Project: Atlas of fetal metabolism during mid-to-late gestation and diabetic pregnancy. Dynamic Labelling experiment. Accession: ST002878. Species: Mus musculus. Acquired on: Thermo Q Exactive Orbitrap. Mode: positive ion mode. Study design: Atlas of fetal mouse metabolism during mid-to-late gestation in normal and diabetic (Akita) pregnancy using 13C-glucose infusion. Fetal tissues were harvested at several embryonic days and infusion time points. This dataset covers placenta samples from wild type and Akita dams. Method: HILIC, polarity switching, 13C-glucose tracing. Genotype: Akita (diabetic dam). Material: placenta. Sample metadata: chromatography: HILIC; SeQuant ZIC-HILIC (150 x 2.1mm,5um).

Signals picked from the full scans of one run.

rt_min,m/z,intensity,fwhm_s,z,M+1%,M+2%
20.99,241.0060,3.6e3,49,-,-,-
20.99,112.1081,3.6e3,39,-,-,-
21.05,179.9899,2.6e4,397,-,-,-
21.05,222.9951,1.2e4,215,-,-,-
21.05,217.0058,6.4e3,202,-,-,-
21.05,121.0268,5.0e3,281,-,-,-
21.05,184.0633,3.3e3,23,-,-,-
21.05,175.9972,3.0e3,26,-,-,-
21.10,223.1683,3.7e3,29,-,-,-
21.10,149.1321,3.6e3,98,-,-,-
21.16,416.8704,8.7e3,281,-,-,-
21.16,227.1999,4.2e3,622,-,-,-
21.16,393.9045,3.9e3,133,-,-,-
21.16,195.9823,3.8e3,78,-,-,-
21.16,250.9992,3.4e3,42,-,-,-
21.16,418.8913,3.0e3,26,-,-,-
21.21,275.9426,7.1e3,353,-,-,-
21.21,215.1020,5.3e3,254,-,-,-
21.21,175.0000,5.1e3,284,-,-,-
21.27,374.9019,7.8e4,496,-,-,-
21.27,145.0185,6.7e4,317,-,-,-
21.27,351.9361,3.9e4,390,-,-,-
21.27,300.9217,8.3e3,284,-,-,-
21.27,100.0395,7.7e3,560,-,-,-
21.27,353.9196,7.4e3,340,-,-,-
21.27,810.7390,7.4e3,307,-,-,-
21.27,101.0711,7.4e3,308,-,-,-
21.27,143.0812,7.0e3,550,-,-,-
21.27,144.0652,6.2e3,444,-,-,-
21.27,178.9683,4.9e3,154,-,-,-
21.27,83.0859,4.2e3,140,-,-,-
21.27,298.9219,3.6e3,19,-,-,-
21.27,620.7904,3.5e3,36,-,-,-
21.32,233.9669,8.1e4,337,-,-,-
21.32,212.0841,4.3e4,128,-,-,-
21.32,494.8473,1.4e4,317,-,-,-
21.32,156.9864,1.2e4,251,-,-,-
21.32,390.8758,1.0e4,397,-,-,-
21.32,496.8681,5.9e3,510,-,-,-
21.32,185.1169,5.4e3,576,-,-,-
